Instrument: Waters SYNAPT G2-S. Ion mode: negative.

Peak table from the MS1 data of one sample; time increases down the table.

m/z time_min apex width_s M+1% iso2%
300.3794 14.27 3.0e4 8 - -
694.9872 14.27 2.9e4 15 - -
553.1000 14.30 3.5e5 21 - -
351.1847 14.30 2.0e5 15 20 -
235.0998 14.30 7.9e4 21 - -
349.0875 14.30 6.0e4 38 - -
308.0057 14.30 3.0e4 11 - -
176.9619 14.30 2.7e4 9 - -
294.8280 14.30 2.1e4 11 - -
200.9861 14.33 2.8e5 29 - -
459.1640 14.33 2.5e5 17 - -
363.0892 14.33 2.4e5 17 22 -
421.1105 14.33 1.6e5 13 - -
263.0586 14.33 1.6e5 15 - -
325.0369 14.33 1.5e5 21 - -
283.1305 14.33 9.5e4 19 - -
121.0292 14.33 7.4e4 29 - -
607.1032 14.33 7.2e4 27 - -
269.0579 14.33 6.7e4 34 - -
339.0532 14.33 6.5e4 25 - -
390.9678 14.33 4.3e4 36 - -
392.0394 14.33 3.7e4 11 - -
154.9730 14.33 3.6e4 19 - -
428.0321 14.33 3.6e4 13 - -
253.0754 14.33 2.6e4 9 - -
265.1111 14.38 4.1e5 17 13 11
571.1095 14.38 3.3e5 27 - -
151.0760 14.38 3.0e5 27 10 -
413.0702 14.38 1.8e5 25 - -
361.0586 14.38 1.6e5 17 21 -
555.1111 14.38 1.2e5 15 - -
247.0263 14.38 1.1e5 19 - -
393.0500 14.38 6.3e4 23 - -
377.0712 14.38 6.0e4 21 - -
229.0150 14.38 5.3e4 36 - -
453.0508 14.41 4.1e5 30 - -
491.0152 14.41 1.8e5 40 - -
479.0022 14.41 1.1e5 25 - -
254.9819 14.41 7.1e4 21 - -
587.1132 14.41 6.2e4 17 - -
355.0287 14.41 4.8e4 19 - -
230.9868 14.41 4.6e4 15 - -
390.9617 14.41 4.5e4 16 - -
485.0770 14.41 4.2e4 13 - -
360.9670 14.41 3.6e4 17 - -
251.0571 14.41 3.5e4 15 - -
569.9739 14.41 3.2e4 25 - -
237.0431 14.41 2.5e4 9 - -
401.0333 14.45 3.0e5 19 16 -
506.9869 14.45 2.8e5 23 35 41
384.9048 14.45 1.6e5 10 - -
373.0386 14.45 6.2e4 14 - -
383.0272 14.45 6.1e4 29 - -
191.9412 14.45 6.0e4 10 - -
381.0269 14.45 5.4e4 26 - -
136.9820 14.45 5.4e4 19 - -
397.0699 14.45 5.3e4 23 - -
529.9779 14.45 5.0e4 29 - -
286.9688 14.45 4.1e4 19 - -
235.0615 14.45 3.2e4 11 - -
232.9791 14.45 3.0e4 9 - -
371.0707 14.45 3.0e4 14 - -
187.8604 14.48 4.2e5 10 - -
445.0197 14.48 4.0e5 34 - -
214.8788 14.48 4.0e5 8 - -
168.8865 14.48 2.8e5 8 - -
189.8578 14.48 2.7e5 10 - -
216.8766 14.48 2.0e5 10 - -
414.0295 14.48 1.8e5 24 - -
367.9138 14.48 1.4e5 28 24 30
357.8850 14.48 1.2e5 23 - -
134.8651 14.48 9.8e4 13 - -
122.8936 14.48 9.3e4 14 - -
340.9691 14.48 8.8e4 38 - -
454.0485 14.48 8.3e4 21 - -
399.1828 14.48 8.2e4 27 - -
296.9768 14.48 7.9e4 38 - -
542.9711 14.48 7.1e4 15 - -
290.9733 14.48 5.9e4 17 - -
606.9057 14.48 5.6e4 27 - -
305.9479 14.48 5.5e4 21 - -
287.9583 14.48 5.1e4 26 - -
262.9799 14.48 5.1e4 29 - -
212.0023 14.48 4.7e4 29 - -
346.9685 14.48 4.5e4 10 - -
268.9890 14.48 3.9e4 26 - -
136.8626 14.48 3.9e4 8 - -
124.8909 14.48 3.4e4 12 - -
366.9209 14.48 3.3e4 16 - -
351.9422 14.48 3.2e4 19 - -
344.8138 14.48 2.9e4 21 - -
144.0449 14.51 3.3e5 21 11 -
141.8675 14.51 2.3e5 10 - -
289.9712 14.51 1.7e5 18 - -
143.8647 14.51 1.6e5 10 - -
267.9910 14.51 1.4e5 21 - -
277.9338 14.51 7.2e4 25 - -
359.8837 14.51 6.4e4 16 - -
415.0495 14.51 6.1e4 17 - -
191.8552 14.51 5.3e4 10 - -
185.0263 14.51 5.0e4 18 - -
358.9044 14.51 4.3e4 12 - -
853.0810 14.51 4.2e4 14 - -
366.9180 14.51 3.5e4 19 - -
284.9879 14.51 3.5e4 23 - -
279.9263 14.51 3.1e4 14 - -
342.9914 14.51 2.3e4 17 - -
258.9907 14.55 3.9e5 25 13 13
282.9908 14.55 2.7e5 26 - -
496.9527 14.55 2.0e5 17 - -
222.8309 14.55 1.9e5 8 - -
523.0512 14.55 1.7e5 32 - -
224.8261 14.55 1.7e5 10 - -
385.0465 14.55 8.2e4 21 - -
176.8356 14.55 7.1e4 10 - -
160.0397 14.55 6.6e4 24 - -
232.8622 14.55 6.2e4 10 - -
264.9802 14.55 5.5e4 28 - -
606.9139 14.55 5.4e4 23 - -
234.8555 14.55 3.4e4 12 - -
118.9921 14.55 3.2e4 8 - -
403.9052 14.55 3.1e4 17 - -
190.8545 14.55 2.8e4 10 - -
288.9990 14.55 2.5e4 21 - -
201.8011 14.58 2.9e5 8 - -
164.8356 14.58 2.5e5 12 - -
125.8727 14.58 2.0e5 15 - -
209.8328 14.58 2.0e5 10 - -
255.8215 14.58 1.9e5 15 - -
161.8491 14.58 1.9e5 10 - -
257.8183 14.58 1.8e5 15 - -
163.8455 14.58 1.7e5 10 - -
186.8583 14.58 1.6e5 15 - -
373.8192 14.58 1.5e5 10 - -
375.8174 14.58 1.5e5 13 - -
417.0027 14.58 1.4e5 8 - -
127.8699 14.58 1.4e5 15 - -
518.9415 14.58 1.0e5 8 - -
554.9871 14.58 1.0e5 15 - -
188.8556 14.58 8.7e4 17 - -
411.0621 14.58 8.4e4 13 - -
446.0212 14.58 8.2e4 13 - -
218.9863 14.58 7.4e4 30 - -
259.8148 14.58 6.7e4 13 - -
277.0041 14.58 6.1e4 17 - -
223.8376 14.58 4.9e4 15 - -
610.1446 14.58 4.9e4 17 - -
203.8437 14.58 4.9e4 8 - -
539.0021 14.58 4.7e4 12 - -
158.8461 14.58 4.6e4 10 - -
164.9288 14.58 4.2e4 25 - -
338.9146 14.58 4.2e4 21 - -
316.8083 14.58 2.9e4 13 - -
387.9365 14.58 2.4e4 8 - -
219.8454 14.61 3.1e5 17 14 63
196.9834 14.61 1.9e5 19 - -
527.0090 14.61 1.4e5 21 - -
283.9878 14.61 1.2e5 30 - -
837.1114 14.61 8.4e4 19 - -
426.0252 14.61 7.9e4 17 - -
411.9758 14.61 7.6e4 17 - -
555.9681 14.61 7.3e4 13 - -
184.8757 14.61 6.1e4 21 - -
212.9817 14.61 5.9e4 21 - -
517.0760 14.61 5.7e4 11 - -
332.7926 14.61 4.6e4 25 - -
577.0662 14.61 3.6e4 17 - -
328.8281 14.61 3.1e4 25 - -
182.8978 14.61 2.7e4 21 - -
463.9851 14.61 2.5e4 15 - -
505.9808 14.65 2.8e5 17 - -
215.8686 14.65 2.2e5 21 - -
217.8635 14.65 1.7e5 23 - -
580.9297 14.65 8.7e4 13 - -
459.9799 14.65 8.3e4 15 - -
426.0219 14.65 8.2e4 21 - -
427.0271 14.65 7.3e4 11 - -
383.8447 14.65 7.3e4 17 - -
548.9921 14.65 5.5e4 25 - -
557.9476 14.65 5.3e4 17 - -
559.9485 14.65 5.0e4 17 - -
458.9855 14.65 4.7e4 36 - -
475.0284 14.65 4.6e4 13 - -
451.0297 14.65 4.2e4 13 - -
231.8631 14.65 4.1e4 8 - -
492.0139 14.65 3.8e4 23 - -
582.9263 14.65 3.5e4 13 - -
546.9582 14.65 3.3e4 11 - -
191.9346 14.65 3.2e4 17 - -
171.8758 14.65 3.1e4 21 - -
267.8440 14.65 2.8e4 23 - -
236.9774 14.65 2.6e4 21 - -
407.2340 14.68 4.2e5 11 - -
338.8509 14.68 9.3e4 21 - -
573.9639 14.68 7.5e4 17 - -
170.8329 14.68 6.2e4 23 - -
365.8800 14.68 5.1e4 13 - -
172.8304 14.68 5.0e4 23 - -
265.8524 14.68 4.1e4 13 - -
387.8161 14.68 3.6e4 15 - -
230.0231 14.68 2.3e4 13 - -
289.9292 14.73 3.3e4 11 - -
185.8856 14.76 4.3e4 15 - -
123.9012 14.76 1.8e4 8 - -
278.8502 14.80 4.5e4 17 - -
298.8254 14.80 3.7e4 31 - -
441.7680 14.80 1.9e4 15 - -
306.8626 14.83 3.3e4 15 - -
243.8802 14.83 2.7e4 13 - -
